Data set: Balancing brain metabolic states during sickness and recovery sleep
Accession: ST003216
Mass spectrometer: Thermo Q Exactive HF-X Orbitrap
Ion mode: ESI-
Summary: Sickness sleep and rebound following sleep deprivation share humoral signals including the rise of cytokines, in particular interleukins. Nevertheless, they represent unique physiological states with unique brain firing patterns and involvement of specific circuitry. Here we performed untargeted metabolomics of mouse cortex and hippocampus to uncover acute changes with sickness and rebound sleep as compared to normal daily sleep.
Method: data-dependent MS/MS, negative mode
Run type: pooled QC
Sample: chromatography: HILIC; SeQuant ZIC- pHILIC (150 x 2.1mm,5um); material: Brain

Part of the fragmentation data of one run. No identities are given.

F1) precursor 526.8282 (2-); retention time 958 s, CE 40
x <- c(77.0739, 81.5531, 188.9394, 206.9516, 228.3441, 228.3713, 267.7227, 294.9034, 304.2651, 312.9167, 359.8185, 400.8680, 506.8318, 507.3282, 526.8271, 612.7983, 661.1931)
i <- c(5, 5, 89, 10, 9, 14, 5, 73, 9, 16, 5, 100, 97, 5, 19, 8, 5)

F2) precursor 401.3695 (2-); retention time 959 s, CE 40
x <- c(56.9956, 162.9598, 188.9393, 189.9428, 206.9498, 294.9036, 295.9075, 312.9145)
i <- c(6, 3, 100, 5, 10, 45, 3, 7)

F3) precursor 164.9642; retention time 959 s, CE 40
x <- c(56.9955, 59.0137, 74.9908, 91.0218, 93.0009, 93.0346, 121.0295, 122.9677, 124.9718, 140.9779, 142.9826, 149.0094, 162.9599, 164.9638)
i <- c(51, 12, 7, 5, 2, 2, 40, 18, 22, 6, 8, 100, 3, 5)

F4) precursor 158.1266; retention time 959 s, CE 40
x <- c(78.9590, 79.9633, 80.9631, 158.1268)
i <- c(86, 4, 9, 100)

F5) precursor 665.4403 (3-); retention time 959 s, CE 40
x <- c(166.4384, 166.4553, 188.9393, 206.9499, 229.1405, 294.9037, 312.9142, 400.8678, 506.8320, 559.8143, 612.7968, 665.4406, 718.7617, 824.7245, 930.6801, 1036.6549)
i <- c(3, 3, 44, 6, 3, 38, 7, 100, 53, 30, 57, 66, 26, 14, 9, 3)

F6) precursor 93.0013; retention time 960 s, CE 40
x <- c(65.0397, 73.0115, 74.9908, 76.9876, 93.0016)
i <- c(32, 41, 100, 58, 37)

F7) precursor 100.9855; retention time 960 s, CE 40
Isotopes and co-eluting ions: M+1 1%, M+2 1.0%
x <- c(56.9955, 60.9929, 82.8885)
i <- c(100, 46, 4)

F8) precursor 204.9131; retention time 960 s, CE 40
x <- c(56.9955, 59.0136, 59.9851, 72.9695, 82.9747, 99.0066, 133.0655, 162.9606, 204.9132)
i <- c(79, 30, 22, 8, 2, 3, 2, 2, 100)

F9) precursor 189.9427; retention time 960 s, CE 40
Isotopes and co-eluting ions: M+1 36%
x <- c(50.9805, 56.9956, 59.9850, 60.9884, 77.9037, 160.8381, 189.9428)
i <- c(2, 85, 8, 7, 2, 2, 100)

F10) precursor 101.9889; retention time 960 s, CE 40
x <- c(56.9955, 61.9882, 61.9962, 73.0295)
i <- c(44, 100, 22, 21)

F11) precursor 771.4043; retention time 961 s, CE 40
x <- c(64.8953, 103.0307, 188.9389, 202.2175, 230.8235, 230.8464, 243.2678, 294.9038, 304.2906)
i <- c(19, 16, 100, 20, 24, 34, 19, 46, 24)

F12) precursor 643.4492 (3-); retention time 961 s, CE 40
x <- c(188.9391, 230.7915, 422.5487, 599.7896, 612.7911, 617.7861, 630.1191, 630.4484, 643.4461, 658.1194, 956.6522)
i <- c(34, 52, 24, 23, 45, 23, 100, 68, 88, 27, 39)

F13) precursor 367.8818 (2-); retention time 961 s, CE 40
x <- c(56.9956, 64.6163, 67.2051, 70.5777, 81.4058, 102.5762, 145.3407, 188.9394, 189.9430, 190.9434, 206.9499, 228.6765, 231.5275, 234.7960, 294.9031, 295.9079, 296.9075, 326.8964, 334.8946, 335.8983, 348.8863, 400.8644, 401.8691, 402.8735, 436.8569)
i <- c(19, 6, 7, 8, 8, 7, 8, 100, 18, 18, 11, 8, 9, 9, 34, 9, 16, 8, 15, 10, 9, 12, 10, 15, 8)

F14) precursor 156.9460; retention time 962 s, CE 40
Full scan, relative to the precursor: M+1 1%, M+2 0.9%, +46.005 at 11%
x <- c(78.9590, 156.9460)
i <- c(100, 98)

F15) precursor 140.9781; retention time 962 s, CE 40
x <- c(56.9953, 57.4454, 61.6610, 110.3392)
i <- c(100, 68, 68, 81)

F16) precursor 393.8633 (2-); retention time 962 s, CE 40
x <- c(55.6633, 56.9954, 76.9798, 78.9587, 88.8493, 111.6411, 188.9394, 228.1151, 304.2920, 306.8331, 324.4935, 373.8166, 373.8673, 374.3697, 393.8635, 404.8671, 409.5173)
i <- c(3, 6, 40, 13, 4, 3, 25, 17, 5, 4, 4, 7, 100, 7, 39, 5, 4)

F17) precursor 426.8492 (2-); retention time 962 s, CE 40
x <- c(60.1127, 68.1040, 73.6129, 76.9797, 77.3401, 78.9588, 79.8096, 122.0882, 156.6507, 160.5900, 168.0148, 188.9392, 206.9497, 228.6531, 254.4239, 294.9039, 304.2706, 341.6322, 364.6979, 426.8499, 492.9617)
i <- c(3, 4, 4, 49, 4, 10, 3, 4, 4, 4, 4, 43, 5, 14, 4, 10, 5, 4, 4, 100, 5)

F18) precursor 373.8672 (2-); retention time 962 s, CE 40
x <- c(56.9955, 76.9798, 78.9590, 85.6079, 112.2178, 166.8649, 188.9391, 211.3221, 227.3244, 227.3509, 304.2655, 304.2993, 314.0085, 373.8676)
i <- c(11, 70, 32, 5, 6, 4, 39, 4, 8, 25, 10, 6, 5, 100)

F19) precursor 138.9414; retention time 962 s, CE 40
x <- c(56.9956, 59.0138, 59.9851, 72.9697, 78.9591, 92.0217, 108.0214, 109.0248, 115.9203)
i <- c(98, 9, 38, 11, 9, 8, 12, 100, 56)

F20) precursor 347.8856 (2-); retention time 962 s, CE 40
x <- c(56.9954, 59.9851, 162.9595, 188.9393, 206.9499, 228.7243, 294.9037, 312.9150, 347.8854, 400.8677, 506.8297)
i <- c(15, 3, 2, 100, 9, 5, 44, 3, 2, 27, 3)

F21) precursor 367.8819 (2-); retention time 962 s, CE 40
x <- c(56.9956, 162.9595, 188.9393, 206.9488, 228.0002, 228.9320, 243.2723, 276.8438, 294.9036, 304.2736, 312.9143, 334.8955, 347.8874, 367.8815, 400.8684, 506.8300)
i <- c(12, 3, 100, 8, 7, 9, 2, 2, 44, 4, 5, 18, 11, 4, 29, 3)

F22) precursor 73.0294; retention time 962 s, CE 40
x <- c(72.9930, 73.0294)
i <- c(2, 100)

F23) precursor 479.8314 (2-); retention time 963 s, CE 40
x <- c(76.9797, 78.9587, 111.8304, 114.1747, 144.7412, 188.9396, 227.9532, 291.3521, 294.9029, 304.2798, 426.8510, 479.8316, 541.8527)
i <- c(32, 4, 3, 4, 4, 31, 14, 3, 10, 6, 5, 100, 3)

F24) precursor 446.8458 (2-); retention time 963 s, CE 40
x <- c(76.9798, 78.9590, 158.4117, 188.9394, 206.9496, 222.9385, 223.2642, 229.0835, 294.9030, 304.2691, 400.8690, 402.8383, 403.8598, 420.8421, 426.8493, 427.3505, 446.8456, 468.8418, 507.8540, 620.1467)
i <- c(24, 5, 3, 19, 2, 3, 3, 7, 4, 4, 2, 3, 2, 4, 100, 7, 25, 3, 3, 3)

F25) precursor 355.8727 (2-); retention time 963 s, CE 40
x <- c(56.9954, 57.5784, 59.9851, 62.8139, 68.8415, 71.7952, 82.2070, 85.0603, 98.6017, 98.9080, 162.9597, 188.9394, 189.9432, 192.8069, 198.5245, 204.9138, 206.9502, 229.3601, 294.9035, 310.8771, 312.9122, 400.8670, 416.8419, 522.8044, 532.6404)
i <- c(14, 3, 3, 3, 3, 3, 2, 2, 3, 3, 3, 100, 3, 3, 3, 15, 9, 8, 31, 19, 3, 19, 12, 4, 2)

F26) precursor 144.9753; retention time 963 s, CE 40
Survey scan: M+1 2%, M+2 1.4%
x <- c(56.9956, 64.7372, 98.9485, 99.2349, 118.0197)
i <- c(100, 16, 15, 15, 14)

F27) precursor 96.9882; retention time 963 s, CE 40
x <- c(56.9955, 78.9590, 78.9665)
i <- c(100, 54, 11)

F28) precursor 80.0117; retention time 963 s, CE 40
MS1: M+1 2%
x <- c(51.7344)
i <- c(100)

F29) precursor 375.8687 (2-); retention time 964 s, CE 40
x <- c(56.9955, 59.9853, 78.8640, 91.3776, 104.8708, 113.9874, 140.6316, 151.3926, 188.9392, 198.4006, 204.9128, 206.9495, 227.8490, 227.8765, 228.9312, 251.8399, 294.9032, 304.2718, 310.8774, 312.9156, 334.8958, 347.8843, 350.8725, 355.8716, 400.8699, 404.0120, 416.8438, 460.9764)
i <- c(10, 4, 3, 3, 3, 4, 3, 3, 100, 3, 10, 11, 10, 8, 6, 4, 34, 6, 10, 5, 11, 11, 5, 5, 22, 3, 10, 4)

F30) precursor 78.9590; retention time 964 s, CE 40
x <- c(78.9189, 78.9590)
i <- c(1, 100)

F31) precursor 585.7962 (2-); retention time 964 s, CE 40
x <- c(84.3538, 109.2759, 188.9395, 206.9500, 220.7467, 228.3461, 228.3717, 294.9032, 304.2915, 400.8677, 532.8237, 585.7957, 597.7902)
i <- c(4, 3, 15, 4, 4, 7, 8, 7, 5, 7, 4, 100, 4)

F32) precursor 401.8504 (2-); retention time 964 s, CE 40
x <- c(56.9954, 64.1021, 65.4374, 76.9796, 78.9586, 96.9023, 116.7290, 180.4893, 185.9167, 188.9391, 189.9429, 190.9429, 206.9495, 207.9536, 226.9146, 226.9418, 237.1529, 294.9041, 295.9060, 304.2864, 312.9128, 313.9171, 337.0999, 373.8680, 381.8525, 404.8662, 436.4348)
i <- c(9, 3, 4, 16, 5, 3, 4, 4, 3, 100, 57, 3, 5, 4, 17, 7, 4, 27, 38, 10, 5, 5, 3, 28, 18, 5, 4)

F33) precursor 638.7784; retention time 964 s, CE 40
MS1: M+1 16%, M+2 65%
x <- c(67.0821, 76.9799, 141.0800, 304.2851, 315.9381)
i <- c(41, 49, 34, 100, 37)

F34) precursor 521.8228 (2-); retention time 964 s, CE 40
x <- c(75.6933, 76.9799, 88.4957, 105.4726, 151.3547, 226.9958, 304.2567, 304.2944, 479.8307, 499.8272, 753.4214, 943.8463)
i <- c(18, 19, 16, 15, 18, 100, 35, 28, 36, 51, 17, 18)

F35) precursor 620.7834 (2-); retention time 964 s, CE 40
x <- c(108.2881, 111.1415, 111.2034, 146.3118, 188.9393, 206.9499, 294.9033, 295.9079, 304.2843, 310.8762, 312.9133, 356.9055, 400.8673, 416.8414, 480.1164, 506.8325, 522.8071, 612.8002, 620.7837, 628.7685, 718.7691)
i <- c(2, 2, 2, 2, 34, 4, 28, 2, 6, 3, 4, 2, 62, 7, 2, 14, 5, 7, 100, 2, 3)

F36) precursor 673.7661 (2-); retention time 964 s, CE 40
x <- c(108.0040, 166.5894, 188.9392, 204.9128, 206.9491, 216.0186, 227.5520, 285.9752, 294.9027, 304.2915, 310.8778, 312.9140, 400.8123, 400.8683, 416.8424, 506.8324, 514.8209, 522.8079, 559.8149, 567.8005, 612.7987, 620.7784, 628.7704, 673.7659, 706.9832, 718.7659, 734.7347, 824.7385)
i <- c(1, 1, 21, 1, 2, 1, 5, 1, 14, 2, 2, 2, 2, 33, 4, 10, 2, 2, 2, 1, 10, 2, 4, 100, 1, 4, 2, 1)

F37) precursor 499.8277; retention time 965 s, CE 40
x <- c(76.9793, 188.9385, 447.0249, 479.8332)
i <- c(39, 26, 15, 100)

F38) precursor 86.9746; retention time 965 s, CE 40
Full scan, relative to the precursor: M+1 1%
x <- c(78.9589)
i <- c(100)

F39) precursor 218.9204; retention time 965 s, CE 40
x <- c(76.9797, 78.9589)
i <- c(7, 100)

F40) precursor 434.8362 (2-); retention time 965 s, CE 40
x <- c(60.7258, 76.9796, 78.9589, 142.1224, 188.9393, 204.9137, 206.9125, 206.9496, 215.6701, 220.7688, 231.7420, 231.7637, 304.2880, 310.8780, 392.3249, 397.0790, 434.8351, 597.4032)
i <- c(8, 59, 25, 8, 92, 15, 11, 11, 8, 8, 13, 8, 9, 16, 8, 9, 100, 8)

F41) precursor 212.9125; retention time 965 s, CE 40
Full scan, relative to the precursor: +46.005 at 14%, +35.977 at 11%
x <- c(78.9589, 94.9902, 212.9124)
i <- c(100, 2, 22)

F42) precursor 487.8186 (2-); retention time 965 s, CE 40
x <- c(76.9797, 77.8268, 78.9591, 85.1433, 87.1855, 111.6927, 112.7775, 188.9394, 227.6222, 260.9835, 281.1961, 294.9024, 487.8189, 501.9927, 961.1760)
i <- c(38, 6, 8, 7, 6, 8, 7, 39, 7, 8, 7, 7, 100, 7, 7)

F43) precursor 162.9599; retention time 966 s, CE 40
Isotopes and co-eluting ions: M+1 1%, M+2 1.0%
x <- c(56.9955, 122.9674, 140.9780, 162.9600)
i <- c(100, 82, 17, 17)

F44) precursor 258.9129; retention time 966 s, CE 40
x <- c(76.9797, 78.9589, 258.9130)
i <- c(100, 8, 79)

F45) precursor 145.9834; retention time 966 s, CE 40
x <- c(56.9955, 61.9883, 83.0011, 92.9815, 128.0348)
i <- c(100, 45, 47, 20, 26)

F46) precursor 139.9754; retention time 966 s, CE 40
x <- c(56.9954, 110.0249)
i <- c(100, 68)

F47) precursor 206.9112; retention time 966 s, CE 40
x <- c(56.9955, 59.9850, 82.9752, 93.0345, 122.9673, 137.0244, 140.9781, 162.9599, 188.9392, 206.9116)
i <- c(70, 12, 2, 6, 18, 5, 4, 32, 100, 21)

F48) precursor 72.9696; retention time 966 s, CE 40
x <- c(67.9604, 71.0136, 72.9695)
i <- c(39, 45, 100)

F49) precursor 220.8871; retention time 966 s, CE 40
x <- c(56.9955, 59.0136, 59.9850, 60.9929, 72.9696, 78.9587, 80.9630, 82.9749, 93.0343, 130.9391, 137.0244, 206.1261, 220.8871)
i <- c(71, 2, 24, 2, 30, 4, 4, 2, 11, 2, 10, 2, 100)

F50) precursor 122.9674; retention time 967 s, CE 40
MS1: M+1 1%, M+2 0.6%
x <- c(50.8859, 56.9955, 59.9851, 91.3048, 122.9676)
i <- c(5, 100, 38, 6, 18)

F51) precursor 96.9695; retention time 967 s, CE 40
x <- c(56.9955, 78.9590, 78.9668, 96.9693)
i <- c(88, 100, 13, 15)
